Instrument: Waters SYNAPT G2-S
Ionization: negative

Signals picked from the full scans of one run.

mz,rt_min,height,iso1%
294.829,9.95,1.8e2,-
393.104,9.97,4.2e2,-
319.229,9.97,4.1e2,-
363.212,9.98,5.9e2,-
196.907,9.98,3.7e2,-
339.185,9.98,3.1e2,-
159.939,9.98,2.3e2,-
455.187,10.00,7.6e2,-
485.285,10.00,6.9e2,-
289.620,10.00,2.7e2,-
235.100,10.00,2.0e2,-
383.207,10.00,1.5e2,-
499.221,10.02,7.4e2,-
375.157,10.02,7.3e2,-
649.166,10.02,7.2e2,-
713.208,10.02,5.4e2,-
457.182,10.02,4.9e2,-
439.271,10.02,4.3e2,-
378.156,10.02,4.0e2,-
739.133,10.02,2.7e2,-
351.137,10.02,2.4e2,-
256.237,10.02,1.8e2,-
255.197,10.02,1.7e2,-
521.150,10.03,7.7e2,45
434.098,10.03,4.0e2,-
368.219,10.03,3.5e2,-
479.184,10.03,3.4e2,-
338.187,10.03,1.9e2,-
875.109,10.03,1.3e2,-
625.186,10.05,3.2e2,-
267.145,10.05,2.7e2,-
737.392,10.05,2.2e2,-
371.327,10.07,3.5e2,-
196.025,10.07,2.3e2,-
96.961,10.07,2.3e2,-
456.084,10.07,2.2e2,-
464.279,10.07,2.1e2,-
308.099,10.07,1.9e2,-
337.183,10.10,6.6e2,-
557.199,10.10,4.2e2,-
323.191,10.10,4.0e2,-
316.947,10.10,3.8e2,-
391.250,10.10,2.7e2,-
144.924,10.10,2.5e2,-
304.203,10.10,2.5e2,-
547.199,10.10,2.4e2,-
313.236,10.11,4.9e2,-
180.973,10.11,3.8e2,-
343.155,10.11,2.6e2,-
856.571,10.11,2.3e2,-
436.782,10.11,2.3e2,-
213.016,10.11,2.1e2,-
384.937,10.11,1.5e2,-
584.232,10.13,4.8e2,-
200.855,10.13,3.6e2,-
295.155,10.13,1.8e2,-
371.243,10.15,4.3e2,-
315.253,10.15,3.4e2,-
291.162,10.15,2.8e2,-
499.293,10.15,2.6e2,-
282.123,10.15,2.4e2,-
277.147,10.17,2.4e2,-
206.898,10.18,7.6e2,-
455.267,10.18,5.2e2,-
365.234,10.18,3.2e2,-
280.117,10.18,1.7e2,-
281.626,10.20,3.2e2,-
264.855,10.20,2.3e2,-
481.307,10.20,1.9e2,-
351.140,10.20,1.4e2,-
277.143,10.22,4.2e2,-
355.246,10.23,3.7e2,-
529.141,10.23,3.5e2,-
118.934,10.23,2.6e2,-
310.176,10.23,1.7e2,-
339.183,10.25,3.6e2,-
464.286,10.25,1.8e2,-
309.203,10.25,1.4e2,-
405.191,10.28,3.6e2,-
267.143,10.28,3.3e2,-
384.932,10.28,2.4e2,-
383.210,10.28,1.9e2,-
424.227,10.28,1.7e2,-
269.211,10.30,7.1e2,-
461.158,10.30,3.6e2,-
277.166,10.30,2.6e2,-
435.201,10.31,1.7e2,-
294.830,10.31,1.6e2,-
306.821,10.31,1.6e2,-
305.176,10.33,3.3e2,-
477.121,10.33,3.0e2,-
383.143,10.35,3.9e2,-
584.226,10.35,3.7e2,-
341.178,10.35,2.5e2,-
426.112,10.35,2.4e2,-
481.297,10.35,2.0e2,-
489.280,10.35,1.9e2,-
328.193,10.35,1.6e2,-
289.626,10.35,1.6e2,-
374.159,10.35,1.4e2,-
271.226,10.37,8.6e2,-
258.845,10.37,2.6e2,-
533.087,10.37,2.1e2,-
410.226,10.37,2.0e2,-
166.062,10.37,1.7e2,-
144.924,10.38,2.5e2,-
129.976,10.38,2.0e2,-
410.160,10.40,2.9e2,-
335.225,10.40,2.4e2,-
349.204,10.42,8.1e2,-
451.209,10.42,6.6e2,-
395.167,10.42,2.5e2,-
467.107,10.42,1.6e2,-
269.212,10.43,6.9e2,-
243.196,10.43,4.1e2,-
295.182,10.43,3.1e2,-
235.101,10.43,2.3e2,-
308.098,10.43,2.1e2,-
449.214,10.43,2.0e2,-
287.612,10.43,1.9e2,-
375.183,10.46,5.0e2,-
409.225,10.46,4.7e2,-
547.194,10.46,3.5e2,-
447.111,10.46,3.2e2,-
218.853,10.46,2.9e2,-
349.241,10.46,2.9e2,-
333.134,10.46,2.6e2,-
172.957,10.46,1.5e2,-
199.170,10.48,4.8e2,-
543.253,10.48,4.4e2,-
373.275,10.48,4.3e2,-
283.227,10.48,2.0e2,-
350.206,10.48,1.7e2,-
375.180,10.50,5.7e2,-
662.461,10.51,1.8e2,-
249.149,10.53,8.4e2,-
383.231,10.55,5.3e2,-
431.197,10.55,3.9e2,-
209.080,10.55,3.0e2,-
493.242,10.55,2.4e2,-
449.220,10.55,2.4e2,-
343.156,10.55,1.8e2,-
601.363,10.55,1.7e2,-
101.924,10.55,1.6e2,-
513.309,10.57,6.2e2,42
557.332,10.57,3.2e2,-
275.886,10.57,1.6e2,-
309.189,10.58,5.9e2,-
271.228,10.60,6.5e2,-
295.227,10.60,6.3e2,-
653.295,10.60,6.1e2,-
391.286,10.60,2.1e2,-
427.258,10.60,1.4e2,-
367.188,10.62,7.3e2,-
298.245,10.62,3.2e2,-
601.356,10.62,1.7e2,-
426.260,10.65,6.6e2,-
291.199,10.65,3.0e2,-
338.760,10.65,1.9e2,-
269.212,10.66,5.7e2,-
309.199,10.66,3.2e2,-
377.271,10.68,2.9e2,-
383.220,10.68,2.4e2,-
397.158,10.68,1.5e2,-
419.208,10.70,3.0e2,-
439.123,10.70,2.8e2,-
435.239,10.70,2.0e2,-
653.301,10.71,5.9e2,51
479.114,10.71,2.9e2,-
235.100,10.71,2.8e2,-
363.223,10.71,2.1e2,-
253.136,10.71,1.6e2,-
470.286,10.73,3.2e2,-
481.297,10.73,1.8e2,-
284.875,10.73,1.6e2,-
316.948,10.75,3.1e2,-
546.833,10.75,2.7e2,-
361.160,10.75,1.7e2,-
832.662,10.75,1.6e2,-
405.063,10.77,1.7e2,-
439.377,10.78,4.0e2,-
391.252,10.78,3.1e2,-
208.071,10.78,1.4e2,-
543.251,10.80,1.5e2,-
309.144,10.83,3.6e2,-
465.318,10.83,2.1e2,-
256.234,10.83,2.0e2,-
424.180,10.83,1.9e2,-
311.201,10.86,5.5e2,-
196.907,10.86,4.5e2,-
183.013,10.86,3.8e2,-
478.845,10.86,3.6e2,-
477.324,10.86,2.2e2,-
173.082,10.86,2.1e2,-
924.642,10.86,1.7e2,-
584.234,10.86,1.6e2,-
257.213,10.88,4.9e2,-
371.187,10.88,4.6e2,24
365.230,10.88,3.3e2,-
351.251,10.88,2.4e2,-
831.654,10.88,2.2e2,-
341.004,10.88,2.0e2,-
177.894,10.88,1.5e2,-
435.277,10.88,1.4e2,-
489.212,10.90,3.7e2,-
398.334,10.90,3.6e2,-
332.843,10.90,2.9e2,-
611.145,10.90,1.5e2,-
342.203,10.91,3.9e2,-
102.957,10.91,3.1e2,-
306.918,10.91,2.1e2,-
463.234,10.91,1.9e2,-
196.904,10.93,6.7e2,-
371.173,10.93,4.2e2,-
335.229,10.93,3.4e2,-
289.121,10.93,3.0e2,-
465.314,10.93,2.8e2,-
201.906,10.93,2.2e2,-
353.217,10.95,5.3e2,-
283.110,10.95,3.9e2,-
550.279,10.95,3.5e2,-
498.288,10.95,2.0e2,-
919.702,10.95,1.8e2,-
333.134,10.95,1.7e2,-
396.249,10.97,6.5e2,-
323.219,10.97,2.6e2,-
475.174,10.97,2.2e2,-
143.924,10.97,2.1e2,-
389.196,10.97,2.1e2,-
423.345,10.97,1.6e2,-
177.903,10.98,8.6e2,-
479.116,10.98,6.4e2,-
417.211,10.98,3.7e2,-
466.304,10.98,3.0e2,-
543.159,10.98,2.0e2,-
267.153,10.98,1.8e2,-
363.220,11.01,5.5e2,-
547.195,11.01,5.2e2,-
405.263,11.01,3.7e2,-
373.274,11.01,3.6e2,-
831.650,11.01,3.1e2,-
157.012,11.01,2.1e2,-
239.069,11.01,2.0e2,-
349.241,11.03,4.5e2,-
551.286,11.03,3.1e2,-
465.240,11.03,3.1e2,-
423.222,11.03,2.9e2,-
291.163,11.03,2.3e2,-
465.233,11.03,1.6e2,-
543.254,11.05,5.6e2,-
397.246,11.05,2.3e2,-
346.816,11.05,2.2e2,-
423.236,11.05,1.7e2,-
484.286,11.06,2.9e2,-
227.201,11.06,2.1e2,-
441.271,11.06,1.7e2,-
311.259,11.06,1.7e2,-
475.288,11.08,7.5e2,-
159.893,11.08,3.4e2,-
342.198,11.08,3.4e2,-
397.158,11.08,3.3e2,-
408.190,11.08,3.0e2,-
135.895,11.08,2.9e2,-
137.025,11.08,2.2e2,-
351.184,11.08,1.6e2,-
507.113,11.08,1.4e2,-
327.179,11.10,2.8e2,-
481.300,11.10,2.2e2,-
295.228,11.10,2.1e2,-
355.158,11.10,1.5e2,-
391.285,11.11,2.7e2,-
451.211,11.11,2.1e2,-
351.251,11.11,2.1e2,-
138.911,11.11,1.5e2,-
136.892,11.13,8.5e2,-
267.144,11.13,5.2e2,-
353.194,11.13,2.2e2,-
409.182,11.13,1.9e2,-
411.238,11.13,1.9e2,-
541.267,11.15,3.6e2,-
786.573,11.15,2.0e2,-
433.334,11.15,1.7e2,-
158.941,11.15,1.6e2,-
531.239,11.15,1.4e2,-
411.220,11.17,6.8e2,-
263.131,11.17,4.4e2,-
440.274,11.17,3.5e2,-
323.206,11.17,3.0e2,-
447.270,11.17,1.5e2,-
135.896,11.19,4.0e2,-
681.525,11.19,3.6e2,-
573.206,11.19,3.0e2,-
740.565,11.19,2.8e2,55
613.199,11.19,2.5e2,-
457.252,11.19,2.2e2,-
353.199,11.21,7.6e2,25
665.386,11.21,5.7e2,-
379.282,11.21,5.2e2,-
831.656,11.21,3.3e2,-
305.211,11.21,3.3e2,-
440.126,11.21,3.1e2,-
316.949,11.21,3.0e2,-
400.734,11.21,2.6e2,-
919.706,11.21,2.5e2,-
611.239,11.21,2.1e2,-
485.281,11.21,1.8e2,-
439.378,11.21,1.7e2,-
309.145,11.21,1.7e2,-
921.704,11.21,1.3e2,-
439.124,11.23,5.6e2,-
300.809,11.23,5.1e2,-
216.887,11.23,2.6e2,-
423.221,11.23,2.3e2,-
509.166,11.23,2.2e2,-
177.894,11.23,2.1e2,-
240.870,11.23,1.7e2,-
365.069,11.23,1.4e2,-
432.193,11.25,5.1e2,-
480.117,11.25,3.5e2,-
323.214,11.25,2.9e2,-
325.274,11.25,2.5e2,-
316.779,11.25,2.5e2,-
436.784,11.25,2.1e2,-
239.066,11.25,2.0e2,-
309.003,11.25,1.8e2,-
405.300,11.25,1.4e2,-
443.300,11.26,8.3e2,-
653.405,11.26,6.0e2,-
465.303,11.26,6.0e2,-
200.851,11.26,5.2e2,-
379.192,11.26,5.1e2,-
143.923,11.26,4.1e2,-
561.143,11.26,2.9e2,-
477.322,11.26,2.4e2,-
411.130,11.26,1.7e2,-
352.861,11.26,1.5e2,-
112.986,11.28,7.5e2,-
218.853,11.28,7.2e2,-
435.309,11.28,5.0e2,34
491.319,11.28,2.9e2,-
377.271,11.28,2.9e2,-
254.852,11.28,2.4e2,-
174.887,11.28,2.4e2,-
215.859,11.28,1.7e2,-
251.050,11.28,1.6e2,-
378.752,11.30,5.6e2,-
527.324,11.30,4.3e2,37
873.694,11.30,3.4e2,77
208.073,11.30,2.9e2,-
443.118,11.30,2.0e2,-
695.547,11.30,1.5e2,-
257.846,11.31,8.1e2,-
168.989,11.31,6.8e2,-
258.845,11.31,4.3e2,-
449.293,11.31,4.0e2,-
201.851,11.31,3.8e2,-
568.361,11.31,3.1e2,-
409.243,11.31,3.0e2,-
453.290,11.31,2.7e2,-
333.135,11.31,2.6e2,-
196.869,11.31,2.4e2,-
429.280,11.31,2.3e2,-
160.893,11.31,2.3e2,-
334.843,11.31,2.1e2,-
266.853,11.31,2.1e2,-
547.201,11.31,1.8e2,-
458.691,11.31,1.6e2,-
342.872,11.33,6.1e2,-
466.305,11.33,3.6e2,-
920.707,11.33,3.2e2,-
310.177,11.33,2.9e2,-
400.831,11.33,2.6e2,-
572.351,11.33,2.4e2,-
249.117,11.33,2.4e2,-
906.630,11.33,2.0e2,-
281.249,11.33,2.0e2,-
383.209,11.33,1.7e2,-
354.215,11.33,1.4e2,-
611.407,11.35,6.3e2,33
197.857,11.35,2.6e2,-
433.095,11.35,2.4e2,-
252.135,11.35,2.4e2,-
178.904,11.35,2.0e2,-
174.952,11.35,1.9e2,-
228.942,11.35,1.6e2,-
337.163,11.35,1.5e2,-
513.308,11.35,1.5e2,-
441.123,11.35,1.3e2,-
585.362,11.38,6.8e2,-
323.189,11.38,5.1e2,-
361.163,11.38,2.8e2,-
368.797,11.38,2.7e2,-
441.256,11.38,2.7e2,-
284.875,11.38,2.5e2,-
238.932,11.38,2.3e2,-
273.881,11.38,2.1e2,-
403.124,11.38,1.8e2,-
282.028,11.38,1.6e2,-
295.158,11.39,7.7e2,-
405.066,11.39,4.1e2,-
